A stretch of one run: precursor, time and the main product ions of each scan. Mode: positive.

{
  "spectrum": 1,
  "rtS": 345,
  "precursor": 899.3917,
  "peak_list": [[97.852, 124], [117.068, 158], [143.086, 126], [221.117, 131], [223.148, 133], [275.166, 141], [319.278, 99], [374.164, 121], [398.272, 99], [570.315, 104], [658.325, 119], [837.385, 114], [838.406, 109], [840.376, 109], [896.451, 150], [897.413, 749], [897.543, 131], [899.395, 999]]
}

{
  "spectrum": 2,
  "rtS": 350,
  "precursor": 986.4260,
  "peak_list": [[171.145, 215], [179.080, 188], [237.180, 167], [257.036, 209], [434.239, 226], [537.140, 226], [565.291, 252], [613.370, 263], [640.366, 242], [685.357, 290], [745.350, 220], [869.813, 188], [925.400, 295], [982.482, 193], [983.454, 854], [984.448, 306], [984.545, 183], [986.434, 999]]
}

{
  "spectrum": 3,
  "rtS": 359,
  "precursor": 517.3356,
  "peak_list": [[121.041, 44], [133.100, 54], [155.100, 54], [203.180, 121], [244.080, 44], [263.206, 44], [289.224, 52], [382.277, 52], [395.211, 46], [409.112, 76], [441.287, 102], [454.180, 69], [465.827, 54], [472.186, 91], [514.315, 71], [514.336, 83], [515.283, 70], [517.332, 999]]
}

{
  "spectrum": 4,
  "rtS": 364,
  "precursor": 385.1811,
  "peak_list": [[95.085, 98], [125.091, 34], [133.101, 61], [134.070, 52], [146.105, 56], [147.117, 29], [156.997, 40], [175.128, 40], [177.096, 31], [187.017, 45], [342.224, 42], [349.040, 65], [360.223, 36], [366.300, 49], [382.262, 47], [385.177, 999]]
}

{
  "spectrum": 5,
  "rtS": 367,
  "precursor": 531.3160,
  "peak_list": [[124.083, 50], [133.085, 90], [145.104, 56], [146.094, 37], [147.079, 44], [166.090, 46], [177.113, 47], [188.102, 76], [192.974, 34], [227.201, 47], [255.235, 55], [275.194, 40], [284.176, 33], [291.230, 39], [528.405, 51], [529.120, 34], [529.333, 150], [531.314, 999]]
}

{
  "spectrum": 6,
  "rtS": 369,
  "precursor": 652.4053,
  "peak_list": [[89.059, 999], [102.067, 438], [121.066, 307], [124.081, 307], [133.086, 919], [144.076, 342], [155.099, 282], [165.087, 279], [166.090, 501], [177.113, 619], [199.128, 332], [221.139, 536], [247.207, 503], [291.231, 471], [407.207, 262], [645.075, 405], [650.746, 788], [652.398, 850]]
}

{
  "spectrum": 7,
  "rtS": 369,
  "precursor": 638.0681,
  "peak_list": [[89.060, 695], [121.062, 394], [133.085, 999], [144.077, 284], [166.090, 402], [177.111, 863], [221.137, 364], [227.198, 328], [232.129, 280], [247.207, 314], [265.171, 250], [291.230, 300], [451.227, 338], [495.253, 322], [630.726, 298], [631.066, 336], [636.076, 509], [636.403, 532]]
}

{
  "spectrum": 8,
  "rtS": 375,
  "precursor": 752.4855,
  "peak_list": [[227.200, 20], [228.204, 16], [551.304, 27], [749.451, 33], [749.955, 25], [750.459, 17], [752.486, 999]]
}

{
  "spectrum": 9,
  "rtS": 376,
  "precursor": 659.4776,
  "peak_list": [[89.059, 54], [133.086, 66], [177.112, 28], [221.138, 11], [227.201, 999], [228.204, 146], [229.207, 16], [463.253, 19], [641.448, 120], [642.451, 48], [659.478, 162]]
}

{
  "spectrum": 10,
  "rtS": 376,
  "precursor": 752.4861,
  "peak_list": [[133.087, 17], [227.200, 25], [551.306, 24], [752.486, 999]]
}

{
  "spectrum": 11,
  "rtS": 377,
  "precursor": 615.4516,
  "peak_list": [[89.060, 46], [133.086, 63], [177.112, 32], [221.138, 13], [227.200, 999], [228.204, 146], [229.208, 13], [359.279, 13], [419.225, 14], [597.423, 192], [598.424, 63], [599.425, 14], [615.452, 219]]
}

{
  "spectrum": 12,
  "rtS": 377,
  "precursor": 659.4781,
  "peak_list": [[89.060, 50], [133.086, 58], [177.111, 30], [221.139, 12], [227.200, 999], [228.204, 155], [229.207, 10], [463.251, 19], [597.421, 13], [641.447, 115], [642.452, 40], [659.477, 178]]
}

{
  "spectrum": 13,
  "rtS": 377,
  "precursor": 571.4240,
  "peak_list": [[89.060, 33], [133.085, 45], [177.112, 18], [227.200, 999], [228.204, 142], [229.205, 12], [375.199, 12], [553.395, 164], [554.399, 57], [555.402, 11], [571.425, 100]]
}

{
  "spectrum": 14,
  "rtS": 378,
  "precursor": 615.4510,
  "peak_list": [[89.059, 41], [133.086, 60], [177.111, 32], [221.138, 13], [227.200, 999], [228.204, 155], [229.207, 16], [359.280, 13], [419.227, 13], [553.395, 13], [597.421, 185], [598.425, 64], [599.427, 14], [615.451, 192]]
}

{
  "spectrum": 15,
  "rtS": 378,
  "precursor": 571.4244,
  "peak_list": [[89.060, 35], [133.086, 44], [177.112, 23], [227.201, 999], [228.204, 152], [229.206, 14], [375.199, 11], [553.395, 151], [554.398, 55], [555.401, 11], [571.425, 96]]
}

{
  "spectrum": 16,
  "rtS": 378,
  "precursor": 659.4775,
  "peak_list": [[89.060, 57], [133.086, 55], [177.112, 25], [227.201, 999], [228.204, 144], [229.207, 12], [463.254, 15], [597.422, 14], [641.447, 97], [642.450, 31], [659.478, 144]]
}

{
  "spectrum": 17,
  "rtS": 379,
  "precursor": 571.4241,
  "peak_list": [[89.060, 34], [133.086, 44], [177.112, 17], [227.200, 999], [228.204, 157], [229.207, 14], [553.395, 156], [554.398, 51], [555.399, 10], [571.425, 98]]
}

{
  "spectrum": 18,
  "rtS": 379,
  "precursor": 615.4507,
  "peak_list": [[89.060, 45], [133.086, 54], [177.112, 27], [227.201, 999], [228.204, 138], [229.207, 17], [419.225, 12], [553.395, 11], [597.421, 135], [598.425, 52], [615.452, 140]]
}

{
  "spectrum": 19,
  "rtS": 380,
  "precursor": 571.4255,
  "peak_list": [[89.060, 40], [133.086, 37], [177.111, 19], [227.201, 999], [228.204, 139], [229.206, 17], [359.280, 10], [553.395, 167], [554.398, 49], [555.400, 11], [571.426, 94]]
}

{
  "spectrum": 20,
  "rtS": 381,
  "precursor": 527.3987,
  "peak_list": [[89.060, 30], [133.085, 37], [177.113, 14], [227.200, 999], [228.204, 148], [229.207, 13], [509.369, 170], [510.373, 48], [527.399, 50]]
}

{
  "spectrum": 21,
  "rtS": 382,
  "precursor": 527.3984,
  "peak_list": [[89.060, 24], [133.086, 33], [177.111, 17], [227.200, 999], [228.204, 146], [229.206, 12], [509.369, 175], [510.371, 52], [511.373, 11], [527.399, 44]]
}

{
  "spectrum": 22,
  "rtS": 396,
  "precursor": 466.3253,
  "peak_list": [[79.051, 128], [93.069, 161], [119.078, 158], [131.961, 128], [205.194, 605], [227.200, 229], [273.139, 113], [283.177, 150], [287.198, 146], [288.146, 113], [294.318, 578], [295.322, 394], [312.322, 124], [348.217, 177], [351.134, 120], [407.240, 244], [463.302, 999], [464.304, 469]]
}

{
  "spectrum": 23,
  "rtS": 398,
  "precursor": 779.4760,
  "peak_list": [[85.102, 37], [133.087, 31], [146.094, 37], [177.115, 30], [227.199, 94], [228.201, 80], [229.209, 32], [325.272, 61], [551.317, 37], [579.322, 31], [721.383, 38], [723.398, 81], [733.493, 43], [775.489, 73], [776.482, 87], [777.400, 65], [777.496, 211], [779.474, 999]]
}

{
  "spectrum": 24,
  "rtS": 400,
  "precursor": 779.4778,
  "peak_list": [[133.089, 31], [177.111, 44], [187.155, 23], [227.200, 119], [228.202, 24], [229.970, 23], [325.272, 22], [485.350, 46], [513.343, 24], [672.444, 30], [705.426, 26], [721.397, 38], [723.396, 48], [775.517, 85], [776.426, 28], [776.481, 99], [777.486, 134], [779.477, 999]]
}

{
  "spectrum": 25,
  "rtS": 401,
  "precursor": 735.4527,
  "peak_list": [[121.102, 28], [133.085, 67], [177.115, 51], [189.172, 22], [227.203, 140], [228.207, 34], [287.705, 22], [325.277, 29], [375.196, 23], [497.272, 27], [677.340, 32], [731.437, 39], [731.494, 34], [731.961, 27], [732.451, 34], [732.506, 32], [733.464, 82], [735.450, 999]]
}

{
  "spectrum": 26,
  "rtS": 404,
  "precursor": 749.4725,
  "peak_list": [[89.058, 47], [133.085, 53], [144.078, 34], [161.135, 37], [175.149, 30], [227.203, 34], [228.203, 28], [451.318, 35], [513.322, 35], [573.336, 42], [633.362, 69], [693.378, 85], [694.391, 48], [745.488, 31], [746.522, 69], [747.406, 38], [747.537, 31], [749.469, 999]]
}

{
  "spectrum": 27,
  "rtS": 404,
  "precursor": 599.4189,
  "peak_list": [[89.058, 37], [127.073, 20], [133.085, 97], [177.112, 93], [223.126, 22], [225.184, 24], [227.200, 999], [228.203, 220], [253.213, 35], [255.230, 118], [256.233, 26], [327.201, 22], [461.322, 20], [553.396, 26], [596.893, 28], [597.409, 20], [597.447, 24], [599.410, 164]]
}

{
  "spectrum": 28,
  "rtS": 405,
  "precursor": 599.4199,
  "peak_list": [[87.043, 18], [89.059, 38], [117.056, 22], [133.084, 25], [221.132, 22], [227.200, 999], [228.204, 100], [229.202, 19], [255.230, 57], [256.232, 17], [327.180, 19], [359.277, 18], [553.390, 50], [554.388, 18], [557.372, 16], [588.385, 34], [596.357, 21], [599.418, 165]]
}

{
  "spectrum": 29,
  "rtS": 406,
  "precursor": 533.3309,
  "peak_list": [[87.040, 47], [89.058, 44], [90.061, 44], [95.083, 46], [133.090, 56], [144.077, 46], [198.159, 34], [227.201, 334], [231.216, 51], [254.142, 67], [255.231, 861], [256.235, 186], [417.241, 46], [522.841, 62], [530.299, 45], [530.347, 35], [531.387, 427], [533.332, 999]]
}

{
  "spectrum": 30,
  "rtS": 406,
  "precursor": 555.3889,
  "peak_list": [[87.043, 30], [89.058, 33], [124.080, 21], [133.085, 36], [146.100, 23], [155.097, 25], [227.200, 999], [228.207, 119], [229.209, 39], [255.230, 287], [256.235, 72], [433.254, 24], [493.279, 45], [494.280, 27], [509.357, 23], [553.294, 144], [553.372, 31], [555.390, 210]]
}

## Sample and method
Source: Homo sapiens
Mass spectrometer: maXis
Study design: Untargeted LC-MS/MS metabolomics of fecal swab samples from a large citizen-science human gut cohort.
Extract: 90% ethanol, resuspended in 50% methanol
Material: feces
Clinical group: healthy
Study: AmericanGut3K dataset
